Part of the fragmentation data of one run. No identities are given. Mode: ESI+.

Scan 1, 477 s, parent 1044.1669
#m/z, int
723.3616, 140
721.3867, 133
693.9149, 295
693.4153, 288
692.9117, 353
692.4139, 479
691.9098, 606
691.4127, 999
685.4482, 153
674.5620, 102
663.4403, 149
648.4332, 167
648.4048, 120
647.4216, 344
607.4017, 184
495.2262, 104
386.3410, 135
385.2864, 115
383.2751, 156
382.1403, 102
381.2946, 180
152.0963, 129

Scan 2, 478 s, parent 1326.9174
#m/z, int
665.4545, 163
664.4558, 382
663.4503, 804
609.3915, 130
608.3896, 402
607.3883, 907
553.3374, 133
552.3286, 542
551.3278, 999
498.2736, 45
497.2733, 49
496.2686, 353
495.2629, 905
462.2473, 38
440.2013, 95
439.2469, 31
439.2029, 258
383.1407, 68
370.1549, 31
363.1691, 38

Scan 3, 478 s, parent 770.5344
#m/z, int
743.9751, 178
728.4652, 174
727.3777, 167
686.4436, 324
685.4236, 439
682.1825, 153
647.4223, 153
608.3807, 160
607.3942, 191
605.3995, 202
520.8401, 181
495.2762, 261
443.7866, 150
226.9400, 153
203.1541, 153
127.1115, 181
109.0789, 557
108.0808, 999
67.9106, 191
56.0440, 153
54.9409, 181
46.0032, 150

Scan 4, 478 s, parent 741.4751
#m/z, int
739.4906, 186
721.1509, 222
687.4013, 191
686.4106, 182
685.4366, 697
665.4638, 195
663.4476, 280
608.3932, 360
607.5857, 204
607.3907, 444
552.3730, 275
551.3245, 351
497.2604, 191
496.2681, 306
495.2624, 999
439.2052, 750
429.2575, 249
412.8080, 258
383.1430, 293
383.1151, 222
327.0713, 200
226.9489, 191

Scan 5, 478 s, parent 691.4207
#m/z, int
689.4391, 372
689.1192, 114
688.4405, 999
687.8032, 83
687.4330, 554
686.4571, 79
682.4424, 106
676.3829, 85
673.1464, 108
645.4487, 81
641.3140, 95
621.4399, 75
608.3954, 130
603.7650, 116
602.8704, 102
595.4796, 81
551.3358, 81
496.9551, 85
461.1824, 71
441.2326, 81
418.1957, 85
356.2160, 120

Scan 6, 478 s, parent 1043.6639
#m/z, int
723.3789, 154
707.3381, 211
706.3505, 132
704.3071, 140
694.8961, 119
693.9124, 204
693.4125, 353
692.9125, 496
692.4182, 650
691.9144, 999
691.4114, 911
685.4268, 202
664.3221, 154
649.4236, 220
649.3025, 136
648.4310, 285
647.4153, 382
591.3427, 156
385.2923, 189
383.2705, 244
382.3232, 121
311.1160, 121

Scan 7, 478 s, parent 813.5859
#m/z, int
686.4329, 217
685.4532, 272
685.4325, 201
668.3041, 136
640.8151, 143
592.4528, 133
503.3024, 130
440.2131, 140
333.9462, 159
228.2085, 133
211.1200, 175
155.0909, 146
152.0963, 126
152.0325, 126
151.1230, 308
150.1255, 999
149.1091, 302
148.1095, 383
136.8971, 201
135.1098, 143
120.0779, 340
61.9712, 130

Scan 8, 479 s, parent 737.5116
#m/z, int
735.4858, 292
734.7585, 359
724.3759, 500
722.3639, 329
693.9061, 335
693.4103, 299
692.8915, 292
686.4658, 378
667.3102, 323
663.4387, 493
650.4442, 292
648.4286, 408
647.4212, 365
607.3803, 762
591.3391, 286
554.3864, 268
551.3112, 957
495.2693, 999
493.4915, 305
469.3177, 280
440.2316, 268
439.1902, 421

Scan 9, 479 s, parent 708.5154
#m/z, int
706.5113, 215
687.4526, 199
663.4566, 274
647.4111, 269
641.3445, 157
608.3940, 395
607.3909, 604
555.1882, 151
552.3240, 187
551.8823, 160
551.3335, 465
496.2696, 325
495.2675, 999
465.1019, 137
462.1063, 145
454.7722, 134
440.2067, 185
439.1949, 518
383.1434, 190
327.0764, 160
317.2086, 157
280.9659, 151

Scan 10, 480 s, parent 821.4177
#m/z, int
735.3093, 129
707.3002, 153
697.3365, 134
693.3948, 131
687.4214, 214
686.4380, 569
685.4292, 999
571.4286, 131
551.3188, 172
473.9863, 205
410.2846, 150
163.1229, 216
162.1266, 337
161.1058, 438
159.1038, 290
159.0295, 129
158.1522, 255
158.0952, 356
120.0802, 161
119.9711, 140
113.9701, 145
108.1378, 148

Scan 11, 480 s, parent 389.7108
#m/z, int
385.0759, 49
312.1421, 100
308.0519, 66
305.0445, 126
302.1142, 100
278.0809, 97
273.0029, 83
251.0259, 94
247.0338, 77
246.1337, 137
224.1497, 74
222.1428, 140
167.0367, 80
150.0269, 114
149.0228, 999
148.1193, 114
147.1174, 254
147.0940, 123
145.0948, 137
121.0330, 103
85.9311, 137
76.0778, 88

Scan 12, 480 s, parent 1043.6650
#m/z, int
723.4032, 120
722.3558, 116
721.3833, 129
720.3776, 218
694.9046, 127
694.4128, 127
693.9058, 156
693.4125, 182
692.9101, 554
692.4164, 685
691.9158, 999
691.4094, 738
686.4439, 122
662.4516, 127
648.4175, 214
647.4689, 193
647.4149, 414
552.3344, 125
385.2826, 127
385.1801, 118
383.2786, 189
226.9505, 158

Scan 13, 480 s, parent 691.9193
#m/z, int
689.4505, 643
688.7591, 178
688.4457, 999
688.0698, 167
687.9653, 178
687.4384, 138
670.4487, 160
647.4935, 196
647.4277, 214
633.0297, 153
621.4303, 193
545.3463, 138
530.2854, 145
503.8252, 196
496.2631, 142
482.9154, 134
409.7405, 171
283.2827, 214
251.1615, 138
184.1080, 153
158.0946, 171
143.1022, 145

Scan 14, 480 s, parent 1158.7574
#m/z, int
688.4290, 65
687.4493, 157
686.4387, 284
685.4346, 830
497.2997, 146
496.3585, 49
496.2987, 398
495.2979, 999
495.1866, 43
438.4486, 43
372.3909, 42
362.9303, 52
332.2318, 44
332.1230, 74
331.2209, 53
327.1830, 42
277.1291, 49
272.1945, 51
238.7673, 41
194.7716, 42
190.9544, 42
152.0743, 47

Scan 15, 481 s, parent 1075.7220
#m/z, int
687.4390, 123
686.4365, 559
685.4294, 999
415.2737, 32
414.2654, 170
413.2625, 389
411.2996, 65
301.1319, 38

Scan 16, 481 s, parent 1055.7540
#m/z, int
1053.6606, 58
688.4507, 80
687.4402, 218
686.4336, 481
685.4316, 999
658.9636, 58
607.3841, 62
551.3176, 149
535.2186, 57
397.3258, 90
396.3801, 72
395.1788, 89
394.2952, 189
393.2963, 473
391.2362, 60
390.3110, 71
374.8949, 73
308.8939, 82
167.0301, 105
150.0236, 57
149.0227, 269
147.0576, 57

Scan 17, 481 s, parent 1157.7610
#m/z, int
687.4334, 321
686.4385, 473
685.4299, 893
685.2211, 195
595.9163, 155
553.3309, 165
536.3519, 132
514.2018, 169
501.4105, 165
498.3810, 278
496.4579, 142
496.2908, 281
495.2975, 999
452.3851, 172
367.0593, 132
362.9311, 165
332.1255, 155
331.2126, 265
327.2330, 132
222.2463, 132
158.9640, 155
135.0033, 132

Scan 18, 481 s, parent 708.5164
#m/z, int
705.4877, 295
688.4850, 261
672.4230, 201
664.4580, 272
647.4143, 242
609.3735, 204
608.3935, 254
607.3819, 655
599.3417, 197
592.1954, 163
590.8787, 174
574.9969, 197
551.3205, 681
537.3896, 163
496.2609, 220
495.2642, 999
489.6739, 193
479.3130, 220
441.2029, 178
440.2005, 454
439.2031, 340
368.1354, 254

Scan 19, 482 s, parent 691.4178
#m/z, int
689.4406, 289
688.5857, 76
688.4457, 999
688.2985, 77
687.4413, 519
686.4459, 70
685.9038, 81
667.4671, 104
662.3759, 66
650.8040, 72
646.4244, 93
607.3938, 66
551.3171, 70
451.2048, 87
439.2444, 100
364.8395, 83
340.1724, 76
311.2807, 66
276.1158, 77
230.1879, 87
193.1580, 77
175.1323, 81

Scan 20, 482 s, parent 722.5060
#m/z, int
686.4385, 191
685.4338, 999
607.3878, 60
551.3251, 70
496.2630, 42
495.2648, 101
439.1985, 52
383.1396, 42

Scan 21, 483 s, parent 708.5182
#m/z, int
706.9551, 175
706.4905, 267
705.4590, 231
693.4079, 179
687.7658, 215
687.4578, 207
669.4515, 207
663.4554, 310
661.4438, 203
648.4263, 191
647.4237, 330
608.3920, 386
607.3845, 824
552.3287, 414
551.3252, 999
496.7594, 175
496.2623, 390
495.2670, 916
441.2095, 183
440.2251, 203
439.2013, 569
363.1724, 179

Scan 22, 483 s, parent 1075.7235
#m/z, int
688.4655, 116
687.4355, 146
686.4479, 281
686.2164, 125
685.4311, 999
608.4095, 157
437.7855, 119
419.2908, 122
416.3250, 125
415.3777, 119
415.2985, 116
413.2626, 401
412.2989, 173
412.2284, 133
412.1544, 127
411.3273, 184
411.2988, 211
410.3871, 168
371.0204, 114
291.7190, 133
234.8130, 119
165.0897, 116

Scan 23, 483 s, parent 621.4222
#m/z, int
621.4216, 999
619.8624, 260
619.4958, 248
619.4075, 282
619.0648, 198
618.4707, 169
618.3933, 288
600.7213, 203
519.2872, 305
489.2290, 152
473.2664, 164
470.4605, 164
452.2707, 282
411.1350, 260
410.1549, 169
409.1397, 226
311.2822, 209
255.1576, 203
243.9555, 181
242.9554, 215
240.9586, 181
186.9515, 209

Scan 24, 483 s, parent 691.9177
#m/z, int
689.5438, 150
689.4986, 252
689.4403, 849
688.4432, 999
687.4545, 231
636.9205, 162
608.3958, 150
607.3808, 300
605.4037, 166
589.4039, 171
552.3250, 158
496.2715, 256
495.2683, 272
440.2042, 179
439.2031, 171
437.3483, 166
388.6926, 154
383.1483, 171
379.3708, 223
175.1349, 162
161.1218, 171
129.8501, 191

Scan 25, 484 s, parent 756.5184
#m/z, int
754.1460, 152
723.3821, 122
721.3659, 171
706.4274, 147
703.4138, 122
687.4408, 411
686.4315, 672
685.4337, 999
680.2766, 177
648.4094, 161
628.7656, 122
570.3874, 188
536.5327, 112
534.3542, 122
529.4060, 120
439.2077, 218
384.1471, 150
352.6715, 171
316.1107, 114
251.0449, 120
95.0653, 177
94.0662, 338

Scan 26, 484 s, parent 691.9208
#m/z, int
689.6268, 194
689.4421, 431
689.0781, 151
688.7646, 155
688.4465, 999
685.5402, 190
667.7718, 284
630.2287, 168
624.9086, 172
621.4067, 185
620.4585, 181
606.0565, 181
605.4344, 151
552.3261, 155
551.3416, 211
409.2694, 151
396.4701, 155
363.1239, 146
233.1177, 215
227.0975, 181
215.1284, 207
121.0681, 185

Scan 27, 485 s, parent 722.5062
#m/z, int
686.4377, 234
685.4346, 999
607.3887, 45
552.3292, 33
551.3276, 72
496.2662, 36
495.2629, 102
439.2036, 105
383.1400, 45

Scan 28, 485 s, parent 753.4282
#m/z, int
751.5062, 82
721.3888, 133
693.4368, 94
692.4231, 103
691.8999, 82
691.4518, 85
687.4448, 259
686.4352, 564
685.4353, 999
684.9512, 86
666.3203, 85
648.4317, 143
648.4241, 109
647.4088, 103
607.3853, 149
552.3312, 94
552.1838, 105
496.2754, 94
495.2664, 140
424.2579, 83
108.0859, 88
94.0665, 203

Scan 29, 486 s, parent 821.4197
#m/z, int
687.4473, 137
686.4363, 220
685.4338, 999
664.4890, 99
530.2029, 101
489.3575, 99
488.3366, 95
439.1949, 115
323.2384, 95
293.2103, 99
283.2726, 105
163.1194, 95
162.1255, 209
161.1045, 502
160.1097, 175
159.0999, 109
158.1558, 97
158.0951, 230
146.0883, 115
145.0685, 97
142.0755, 107
102.8717, 127

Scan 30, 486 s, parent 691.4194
#m/z, int
689.4391, 167
688.9158, 118
688.4451, 999
687.4387, 548
686.4783, 94
686.3994, 120
686.0560, 112
683.5247, 82
607.3833, 84
551.3540, 84
516.8463, 96
496.2502, 98
495.2664, 106
483.4754, 94
473.9690, 110
439.2041, 98
327.0606, 90
305.8272, 84
251.8433, 90
216.1265, 82
209.0776, 92
147.1229, 120

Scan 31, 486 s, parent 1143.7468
#m/z, int
1141.7979, 96
703.4731, 94
687.4406, 486
686.4363, 616
685.4341, 999
685.3472, 121
684.7220, 112
684.6752, 87
665.4333, 94
648.8363, 112
646.9416, 125
531.1750, 112
496.2635, 144
495.2442, 114
483.3604, 112
482.2851, 242
481.2864, 308
478.2772, 89
429.2907, 119
423.2459, 87
310.8248, 125
107.9638, 121

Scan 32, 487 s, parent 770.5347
#m/z, int
768.0247, 64
767.5463, 74
767.5076, 73
766.4804, 70
765.8599, 66
735.5355, 74
727.3702, 103
726.3826, 100
687.4468, 70
686.4344, 141
685.4428, 186
607.3898, 154
605.2623, 66
551.3236, 160
495.2673, 120
439.2031, 224
185.1220, 76
110.0882, 66
109.0770, 177
108.0806, 999
107.8976, 65
62.9464, 65

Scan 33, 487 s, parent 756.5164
#m/z, int
754.8340, 94
691.4227, 179
687.4374, 254
686.4340, 843
685.4310, 999
662.4430, 90
648.4289, 190
647.4168, 122
624.3458, 92
537.1824, 96
495.2572, 173
452.7877, 103
439.9207, 100
427.2721, 92
423.2866, 113
219.1684, 109
133.0862, 92
115.0777, 94
98.0739, 98
95.0641, 107
94.0652, 243
94.0342, 111

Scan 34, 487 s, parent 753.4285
#m/z, int
750.5421, 115
750.5038, 106
721.3800, 113
720.3809, 126
694.3381, 94
692.9147, 207
692.3979, 349
691.9110, 146
691.4178, 124
687.4490, 302
686.4349, 533
685.4307, 999
662.4399, 90
647.4266, 176
496.2519, 124
495.2882, 106
453.7708, 88
440.1879, 101
383.1432, 86
97.0673, 97
94.0639, 261
68.0534, 103

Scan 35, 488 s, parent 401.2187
#m/z, int
369.0949, 333
354.6812, 320
354.1604, 320
352.6884, 411
347.1498, 320
338.0688, 333
325.6546, 385
324.6525, 340
319.0544, 333
298.1091, 346
279.0940, 307
278.0820, 450
264.0578, 327
264.0325, 522
253.1006, 327
222.0180, 327
215.0743, 366
210.0398, 405
191.1407, 581
147.1106, 999
145.9639, 366
145.1547, 333

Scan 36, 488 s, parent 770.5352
#m/z, int
749.1633, 102
728.3749, 126
727.3765, 145
727.3607, 110
686.4341, 164
685.4313, 234
678.2788, 122
608.3967, 131
607.3839, 113
551.3176, 101
495.2670, 216
458.0248, 92
439.2006, 196
438.2525, 92
219.1788, 97
110.0766, 178
109.0969, 95
109.0766, 145
108.0811, 999
108.0486, 93
101.9210, 97
85.0110, 92

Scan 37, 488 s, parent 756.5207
#m/z, int
752.3863, 142
728.4705, 154
721.4824, 142
692.3886, 166
691.8912, 136
691.4272, 139
688.4189, 130
687.4316, 329
686.4341, 821
686.2798, 136
685.7339, 130
685.4316, 999
684.9457, 127
609.4121, 145
533.6777, 151
496.2916, 127
495.2683, 157
319.1398, 160
136.0856, 172
95.0677, 139
94.0679, 815
59.0621, 169

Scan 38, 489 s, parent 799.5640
#m/z, int
796.5530, 71
786.7830, 74
756.5193, 74
712.3110, 81
552.3543, 84
551.3239, 74
532.1890, 80
495.2607, 104
468.3093, 74
439.2069, 138
429.2946, 82
407.7605, 97
402.9119, 72
137.1081, 232
136.1105, 999
135.1061, 90
134.0956, 132
121.0904, 91
107.1031, 80
107.0713, 117
90.9582, 70
48.8999, 74

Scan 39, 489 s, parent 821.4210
#m/z, int
819.8842, 185
818.8131, 185
802.5603, 181
784.7355, 188
687.4420, 271
686.4330, 884
685.4355, 999
669.4644, 209
655.4028, 202
447.2861, 212
437.2656, 223
175.1008, 185
162.1247, 393
161.1067, 717
159.0947, 313
158.1477, 418
158.0947, 494
157.0982, 185
157.0845, 195
137.0602, 216
120.0888, 174
94.9087, 195

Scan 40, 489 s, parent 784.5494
#m/z, int
552.3242, 33
551.3236, 58
496.2681, 40
495.2653, 152
439.2003, 61
124.0864, 180
123.0954, 137
122.0964, 999
107.0718, 81

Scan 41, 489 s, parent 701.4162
#m/z, int
701.4237, 999
699.5297, 260
699.4757, 333
698.4825, 420
698.3984, 233
686.4468, 353
685.4474, 306
682.9938, 246
682.9158, 246
677.4446, 233
646.3391, 253
607.3798, 240
519.3105, 240
361.1843, 246
357.0693, 226
355.0685, 246
281.0526, 226
226.9435, 326
225.0683, 266
207.0306, 293
193.1721, 306
149.0484, 253

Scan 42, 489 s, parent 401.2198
#m/z, int
367.0788, 612
354.1979, 674
353.6748, 799
352.6770, 599
344.6526, 662
343.2892, 749
327.9755, 637
326.1361, 549
325.1520, 724
281.0793, 649
264.0308, 612
251.9506, 549
248.0672, 999
246.0867, 624
246.0078, 549
222.0241, 649
215.0422, 687
191.1465, 599
185.1843, 575
167.9253, 687
161.1296, 674
148.1192, 599

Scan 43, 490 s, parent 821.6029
#m/z, int
821.5916, 999
818.5729, 133
799.2090, 130
787.5147, 160
739.5032, 125
689.4485, 133
687.4397, 263
686.4359, 881
685.5161, 155
685.4363, 743
552.9908, 128
377.2383, 118
164.1476, 135
163.1307, 148
162.1236, 308
161.1061, 697
158.9642, 219
158.1532, 251
158.0971, 691
158.0768, 123
157.0777, 128
146.0897, 125

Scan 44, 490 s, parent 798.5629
#m/z, int
795.5443, 222
795.3257, 88
758.5244, 88
685.4398, 195
643.3167, 89
608.3874, 98
607.3937, 136
551.3351, 109
495.2617, 150
466.3141, 100
454.2756, 93
138.1038, 102
137.1105, 409
136.1111, 999
136.0173, 172
135.1053, 159
134.0965, 272
133.0725, 122
132.9884, 107
130.1748, 97
117.8960, 89
102.0456, 111

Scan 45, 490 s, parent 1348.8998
#m/z, int
1022.6305, 60
722.7554, 57
704.3727, 51
698.9350, 50
692.4017, 116
691.8898, 66
691.4106, 127
687.4373, 165
686.6191, 46
686.4350, 378
685.4340, 999
682.9172, 52
671.3352, 60
663.4476, 46
647.4122, 58
617.9915, 54
613.9952, 54
609.7857, 50
601.2149, 45
599.3570, 51
538.9416, 47
281.0292, 69

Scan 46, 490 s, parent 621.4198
#m/z, int
621.4207, 999
619.4138, 340
618.4567, 117
617.4418, 120
605.6544, 138
591.4020, 110
589.4144, 135
519.3151, 152
490.7585, 138
410.1455, 163
409.1564, 156
375.1922, 174
373.2324, 138
368.3727, 138
367.1284, 106
355.1762, 106
334.1827, 166
320.1394, 177
312.3073, 138
204.0999, 145
198.9407, 142
144.9702, 202

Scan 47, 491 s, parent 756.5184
#m/z, int
756.5264, 176
725.8353, 132
693.9135, 127
691.9226, 233
687.4297, 187
686.4418, 722
686.3477, 150
685.4341, 999
684.5342, 158
647.4307, 170
613.4280, 173
540.8654, 147
495.8598, 124
495.0890, 135
467.2977, 127
439.1989, 147
276.8905, 158
225.0355, 138
175.0324, 130
156.9530, 144
95.0741, 153
94.0650, 403

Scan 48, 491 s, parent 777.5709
#m/z, int
777.5667, 999
663.4528, 105
659.8331, 75
629.7686, 84
607.3888, 112
605.5172, 85
551.3138, 114
542.6582, 77
517.8918, 84
496.2638, 138
495.2658, 156
444.8061, 73
439.2198, 123
439.1864, 92
395.0799, 69
383.1496, 69
251.0573, 77
118.0825, 66
117.1085, 69
116.1048, 77
114.0905, 97
68.0846, 66

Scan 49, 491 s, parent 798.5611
#m/z, int
796.5353, 141
796.5211, 189
795.5510, 195
607.3920, 165
546.3831, 111
496.2720, 159
495.2648, 304
467.2676, 115
373.1362, 113
213.1405, 111
138.1142, 113
137.1086, 182
136.1483, 124
136.1116, 999
136.0227, 111
135.0978, 187
134.0931, 213
133.0748, 128
132.9847, 119
131.9772, 117
122.0932, 109
86.1119, 132

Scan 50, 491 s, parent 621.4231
#m/z, int
621.4200, 999
619.6650, 129
619.4207, 148
619.3985, 116
619.3850, 239
618.4130, 119
592.3607, 145
589.0423, 154
534.3354, 116
533.3237, 116
333.1211, 119
287.1380, 116
285.1617, 126
284.8156, 141
272.7201, 132
242.9527, 185
240.9589, 145
233.1722, 157
226.9444, 151
187.9518, 126
111.8889, 116
107.9638, 170

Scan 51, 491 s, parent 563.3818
#m/z, int
563.3740, 999
561.3941, 461
561.3654, 266
560.7357, 190
560.3790, 164
558.3487, 164
528.4123, 205
524.4028, 169
429.2616, 205
382.2649, 184
371.2394, 174
358.1494, 230
354.1716, 184
331.1478, 195
271.0201, 169
252.8739, 205
226.9444, 205
210.0975, 200
203.1853, 164
184.8730, 164
161.0210, 210
159.1198, 184

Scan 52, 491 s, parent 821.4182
#m/z, int
687.4327, 287
686.5004, 120
686.4354, 699
686.1860, 141
685.4233, 999
653.4171, 138
640.9260, 170
467.1901, 141
383.1370, 159
257.9314, 123
164.1095, 128
163.1249, 138
162.1275, 581
161.1082, 490
160.1030, 141
159.0956, 373
158.1570, 190
158.0965, 216
155.1603, 117
134.1031, 136
113.0223, 128
71.0443, 133

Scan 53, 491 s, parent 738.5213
#m/z, int
736.4772, 422
736.3917, 429
735.4912, 359
734.5474, 468
687.4639, 429
685.4286, 999
664.4938, 382
647.4274, 445
638.0872, 445
608.3826, 539
607.3947, 718
575.7853, 359
551.3231, 874
497.2747, 359
496.2570, 554
495.2607, 991
440.1984, 445
439.2130, 554
358.0741, 359
262.8614, 406
245.1260, 413
129.9864, 390

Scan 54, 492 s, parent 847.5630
#m/z, int
846.0399, 247
799.3834, 193
686.4396, 401
685.4797, 418
685.4352, 813
683.4411, 190
485.1221, 173
382.2259, 177
371.1052, 164
305.1800, 157
216.9172, 154
197.1956, 164
188.1417, 193
188.1124, 183
187.0880, 315
186.1278, 485
186.1082, 235
185.1090, 999
184.1630, 363
184.1430, 173
184.1092, 157
117.0848, 202

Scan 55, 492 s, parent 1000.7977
#m/z, int
685.4377, 75
665.4517, 100
664.4611, 313
663.4524, 475
658.5095, 39
609.3911, 99
608.3935, 220
607.3890, 850
552.3300, 373
551.3275, 876
497.2697, 91
496.2669, 327
495.2634, 999
487.6811, 37
440.2098, 62
439.2004, 253
383.1367, 86
378.7938, 40
363.1776, 44
341.2659, 40
335.1766, 40
166.0528, 37

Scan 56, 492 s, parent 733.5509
#m/z, int
730.1528, 500
717.4515, 538
707.1516, 404
694.8889, 452
689.4557, 509
688.4347, 769
648.4166, 999
608.3708, 529
556.3751, 404
496.2765, 577
495.2567, 394
493.8275, 423
420.0864, 394
312.9723, 461
283.2557, 461
251.1550, 490
226.9564, 404
193.0254, 538
173.1154, 394
151.9638, 404
147.1059, 461
53.0818, 490

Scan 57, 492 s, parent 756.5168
#m/z, int
756.5064, 160
754.5060, 143
725.1382, 143
713.3683, 215
705.3479, 150
691.8911, 182
691.4775, 146
687.4571, 247
686.4304, 433
685.7271, 153
685.4286, 999
614.5031, 169
607.3912, 231
510.4270, 143
467.1857, 140
458.2676, 146
425.2627, 160
423.2457, 160
383.1447, 143
365.0908, 163
133.0862, 179
94.0661, 534

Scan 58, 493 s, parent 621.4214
#m/z, int
621.4122, 999
618.4120, 280
610.7246, 258
605.8844, 228
586.4896, 164
537.3854, 224
532.3726, 172
520.4268, 258
487.3603, 293
453.3512, 164
386.1896, 164
360.3185, 181
340.3709, 245
329.0612, 207
312.8350, 190
311.3091, 198
270.7973, 185
242.9482, 181
236.1632, 211
229.1897, 164
168.9404, 237
146.0866, 168

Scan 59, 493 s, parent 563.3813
#m/z, int
563.3764, 999
561.4150, 153
561.3817, 218
560.1277, 89
557.6245, 106
525.3926, 101
523.3894, 101
484.4559, 92
417.2153, 89
399.1612, 116
398.2352, 111
354.2652, 89
341.9959, 92
281.2828, 146
228.1363, 146
216.0942, 109
187.0882, 87
184.8837, 106
174.1303, 87
151.1112, 109
146.0818, 99
129.9818, 129

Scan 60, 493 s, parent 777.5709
#m/z, int
777.5609, 999
758.4749, 265
664.4342, 295
663.4351, 300
614.8238, 270
607.3994, 380
582.3468, 255
552.3329, 360
551.3357, 504
546.3737, 265
496.2651, 310
469.8050, 230
440.2106, 410
439.1973, 400
413.2569, 265
384.1310, 250
337.6883, 260
328.0871, 225
255.2119, 245
203.0604, 225
117.1106, 255
86.0085, 280

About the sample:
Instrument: maXis
Preparation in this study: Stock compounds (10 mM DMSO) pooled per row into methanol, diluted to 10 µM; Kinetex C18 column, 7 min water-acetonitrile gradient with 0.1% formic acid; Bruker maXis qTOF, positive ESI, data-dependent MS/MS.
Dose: 10 µM
Run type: standard
Extract: methanol
Study: NIH Pharmacologically Active Library
Accession: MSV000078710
